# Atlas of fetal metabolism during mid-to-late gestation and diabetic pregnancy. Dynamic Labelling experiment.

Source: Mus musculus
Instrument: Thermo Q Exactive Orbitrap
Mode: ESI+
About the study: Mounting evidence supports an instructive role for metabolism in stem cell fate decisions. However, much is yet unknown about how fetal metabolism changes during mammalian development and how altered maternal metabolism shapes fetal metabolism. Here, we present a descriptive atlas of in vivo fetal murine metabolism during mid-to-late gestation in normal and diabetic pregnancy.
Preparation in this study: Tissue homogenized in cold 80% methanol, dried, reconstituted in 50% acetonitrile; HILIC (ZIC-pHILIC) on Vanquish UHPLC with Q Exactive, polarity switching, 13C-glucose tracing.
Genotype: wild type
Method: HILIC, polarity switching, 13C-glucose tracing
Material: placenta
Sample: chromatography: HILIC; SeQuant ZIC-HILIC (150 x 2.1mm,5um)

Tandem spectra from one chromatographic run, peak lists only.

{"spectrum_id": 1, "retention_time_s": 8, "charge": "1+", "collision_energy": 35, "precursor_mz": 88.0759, "peaks": [
  {"moz": 88.0760, "rel": 100},
  {"moz": 70.0656, "rel": 26},
  {"moz": 83.8960, "rel": 1}
]}

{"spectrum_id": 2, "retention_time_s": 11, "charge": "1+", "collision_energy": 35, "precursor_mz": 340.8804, "peaks": [
  {"moz": 128.9534, "rel": 100}
]}

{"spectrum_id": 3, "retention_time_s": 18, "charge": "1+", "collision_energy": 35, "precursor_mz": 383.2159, "peaks": [
  {"moz": 193.1333, "rel": 100},
  {"moz": 222.1555, "rel": 7},
  {"moz": 87.9043, "rel": 5},
  {"moz": 70.9302, "rel": 5},
  {"moz": 53.0762, "rel": 5}
]}

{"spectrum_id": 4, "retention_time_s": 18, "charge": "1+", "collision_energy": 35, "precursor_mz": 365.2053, "peaks": [
  {"moz": 193.1333, "rel": 100},
  {"moz": 65.9591, "rel": 7},
  {"moz": 73.8860, "rel": 5},
  {"moz": 70.9654, "rel": 5}
]}

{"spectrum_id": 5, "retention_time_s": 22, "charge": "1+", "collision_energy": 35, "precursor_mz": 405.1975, "peaks": [
  {"moz": 405.1971, "rel": 100},
  {"moz": 335.1582, "rel": 81},
  {"moz": 77.0382, "rel": 44},
  {"moz": 153.0471, "rel": 40},
  {"moz": 311.3675, "rel": 35},
  {"moz": 106.0544, "rel": 33},
  {"moz": 90.8837, "rel": 32}
]}

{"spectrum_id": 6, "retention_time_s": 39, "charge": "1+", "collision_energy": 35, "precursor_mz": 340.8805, "peaks": [
  {"moz": 128.9533, "rel": 100}
]}

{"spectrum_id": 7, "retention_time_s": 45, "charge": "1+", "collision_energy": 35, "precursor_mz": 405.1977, "peaks": [
  {"moz": 405.1987, "rel": 100},
  {"moz": 335.1580, "rel": 58},
  {"moz": 337.9660, "rel": 32},
  {"moz": 140.1125, "rel": 27},
  {"moz": 381.3237, "rel": 26},
  {"moz": 93.9087, "rel": 21}
]}

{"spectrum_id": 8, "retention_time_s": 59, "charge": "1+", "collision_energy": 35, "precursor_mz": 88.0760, "peaks": [
  {"moz": 88.0760, "rel": 100},
  {"moz": 70.0656, "rel": 25},
  {"moz": 71.9259, "rel": 1}
]}

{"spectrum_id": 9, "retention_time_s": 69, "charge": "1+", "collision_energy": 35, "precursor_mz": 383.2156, "peaks": [
  {"moz": 193.1332, "rel": 100},
  {"moz": 313.1777, "rel": 8},
  {"moz": 165.1385, "rel": 6},
  {"moz": 256.1759, "rel": 6}
]}

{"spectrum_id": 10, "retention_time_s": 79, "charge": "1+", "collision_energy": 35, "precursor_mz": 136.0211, "peaks": [
  {"moz": 136.0213, "rel": 100},
  {"moz": 84.3197, "rel": 4},
  {"moz": 70.1089, "rel": 4},
  {"moz": 60.2189, "rel": 4},
  {"moz": 69.1829, "rel": 4},
  {"moz": 60.1568, "rel": 4},
  {"moz": 50.8338, "rel": 3}
]}

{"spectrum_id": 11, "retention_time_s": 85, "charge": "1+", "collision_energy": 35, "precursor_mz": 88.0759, "peaks": [
  {"moz": 88.0760, "rel": 100},
  {"moz": 70.0656, "rel": 25},
  {"moz": 62.9257, "rel": 1},
  {"moz": 60.0194, "rel": 1}
]}

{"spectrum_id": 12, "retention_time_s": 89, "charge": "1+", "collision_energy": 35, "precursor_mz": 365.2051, "peaks": [
  {"moz": 193.1333, "rel": 100},
  {"moz": 355.4225, "rel": 6},
  {"moz": 250.1132, "rel": 6},
  {"moz": 237.1212, "rel": 5}
]}

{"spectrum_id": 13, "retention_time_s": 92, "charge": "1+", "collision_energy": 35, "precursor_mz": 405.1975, "peaks": [
  {"moz": 405.1988, "rel": 100},
  {"moz": 335.1581, "rel": 55},
  {"moz": 387.0842, "rel": 40},
  {"moz": 239.9824, "rel": 38},
  {"moz": 242.2888, "rel": 34}
]}

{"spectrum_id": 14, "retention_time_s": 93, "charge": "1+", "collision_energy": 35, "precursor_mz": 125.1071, "peaks": [
  {"moz": 125.1073, "rel": 100},
  {"moz": 81.0703, "rel": 60},
  {"moz": 108.0810, "rel": 33},
  {"moz": 90.0362, "rel": 29},
  {"moz": 82.9456, "rel": 27}
]}

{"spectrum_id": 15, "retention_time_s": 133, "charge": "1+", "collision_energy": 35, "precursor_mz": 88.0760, "peaks": [
  {"moz": 72.0813, "rel": 100},
  {"moz": 70.0654, "rel": 5},
  {"moz": 83.7594, "rel": 4},
  {"moz": 76.6258, "rel": 3},
  {"moz": 63.8513, "rel": 3},
  {"moz": 62.9581, "rel": 3}
]}

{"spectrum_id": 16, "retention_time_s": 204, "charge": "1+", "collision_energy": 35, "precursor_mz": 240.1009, "peaks": [
  {"moz": 240.1014, "rel": 100},
  {"moz": 194.1367, "rel": 2},
  {"moz": 62.0057, "rel": 1}
]}

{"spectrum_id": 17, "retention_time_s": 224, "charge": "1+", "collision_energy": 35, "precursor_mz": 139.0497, "peaks": [
  {"moz": 139.0499, "rel": 100},
  {"moz": 122.0965, "rel": 22},
  {"moz": 121.0317, "rel": 10},
  {"moz": 65.0063, "rel": 10},
  {"moz": 59.9080, "rel": 7},
  {"moz": 57.0342, "rel": 7}
]}

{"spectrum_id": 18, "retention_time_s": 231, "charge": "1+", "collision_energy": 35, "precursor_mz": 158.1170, "peaks": [
  {"moz": 158.1172, "rel": 100},
  {"moz": 158.1446, "rel": 1},
  {"moz": 158.0898, "rel": 1}
]}

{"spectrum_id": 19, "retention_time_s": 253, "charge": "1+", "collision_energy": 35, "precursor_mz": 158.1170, "peaks": [
  {"moz": 158.1172, "rel": 100},
  {"moz": 98.0965, "rel": 1}
]}

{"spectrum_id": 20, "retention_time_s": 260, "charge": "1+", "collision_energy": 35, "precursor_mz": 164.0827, "peaks": [
  {"moz": 120.0808, "rel": 100},
  {"moz": 160.6320, "rel": 9},
  {"moz": 119.7581, "rel": 8},
  {"moz": 121.0040, "rel": 7},
  {"moz": 77.6126, "rel": 7},
  {"moz": 100.6663, "rel": 7},
  {"moz": 81.5747, "rel": 7},
  {"moz": 82.8561, "rel": 7},
  {"moz": 54.4437, "rel": 6},
  {"moz": 50.9478, "rel": 6}
]}

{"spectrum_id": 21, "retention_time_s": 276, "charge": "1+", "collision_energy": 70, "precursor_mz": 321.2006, "peaks": [
  {"moz": 85.0288, "rel": 100},
  {"moz": 60.0814, "rel": 6},
  {"moz": 144.1014, "rel": 2}
]}

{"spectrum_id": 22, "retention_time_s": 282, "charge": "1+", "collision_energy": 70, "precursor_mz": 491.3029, "peaks": [
  {"moz": 140.0679, "rel": 100},
  {"moz": 74.0969, "rel": 32},
  {"moz": 114.0889, "rel": 9}
]}

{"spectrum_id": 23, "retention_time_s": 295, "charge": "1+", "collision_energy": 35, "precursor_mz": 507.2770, "peaks": [
  {"moz": 156.0417, "rel": 100},
  {"moz": 273.1204, "rel": 3}
]}

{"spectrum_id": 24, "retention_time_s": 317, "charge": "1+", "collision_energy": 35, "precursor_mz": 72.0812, "peaks": [
  {"moz": 72.0813, "rel": 100},
  {"moz": 57.0579, "rel": 23},
  {"moz": 56.0502, "rel": 2}
]}

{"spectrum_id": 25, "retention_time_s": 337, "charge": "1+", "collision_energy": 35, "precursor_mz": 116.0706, "peaks": [
  {"moz": 70.0656, "rel": 100},
  {"moz": 116.0706, "rel": 30}
]}

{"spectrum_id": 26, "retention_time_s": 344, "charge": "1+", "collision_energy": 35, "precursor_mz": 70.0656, "peaks": [
  {"moz": 70.0656, "rel": 100},
  {"moz": 68.0501, "rel": 2}
]}

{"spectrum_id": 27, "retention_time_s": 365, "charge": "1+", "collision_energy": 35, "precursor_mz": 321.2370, "peaks": [
  {"moz": 160.1329, "rel": 100},
  {"moz": 101.0598, "rel": 5},
  {"moz": 162.1121, "rel": 4},
  {"moz": 60.0814, "rel": 3}
]}

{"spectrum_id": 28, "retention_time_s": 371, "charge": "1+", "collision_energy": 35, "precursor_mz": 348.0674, "peaks": [
  {"moz": 91.2381, "rel": 100},
  {"moz": 95.3015, "rel": 80},
  {"moz": 130.3265, "rel": 76},
  {"moz": 275.2903, "rel": 76},
  {"moz": 261.6411, "rel": 73},
  {"moz": 175.2461, "rel": 73},
  {"moz": 175.9473, "rel": 71},
  {"moz": 163.0489, "rel": 70},
  {"moz": 91.3945, "rel": 61},
  {"moz": 125.6694, "rel": 61},
  {"moz": 53.3880, "rel": 53}
]}

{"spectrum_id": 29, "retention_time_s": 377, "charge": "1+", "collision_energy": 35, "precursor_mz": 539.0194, "peaks": [
  {"moz": 163.9774, "rel": 100}
]}

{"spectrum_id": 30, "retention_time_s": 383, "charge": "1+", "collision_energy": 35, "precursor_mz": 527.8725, "peaks": [
  {"moz": 201.9332, "rel": 100}
]}
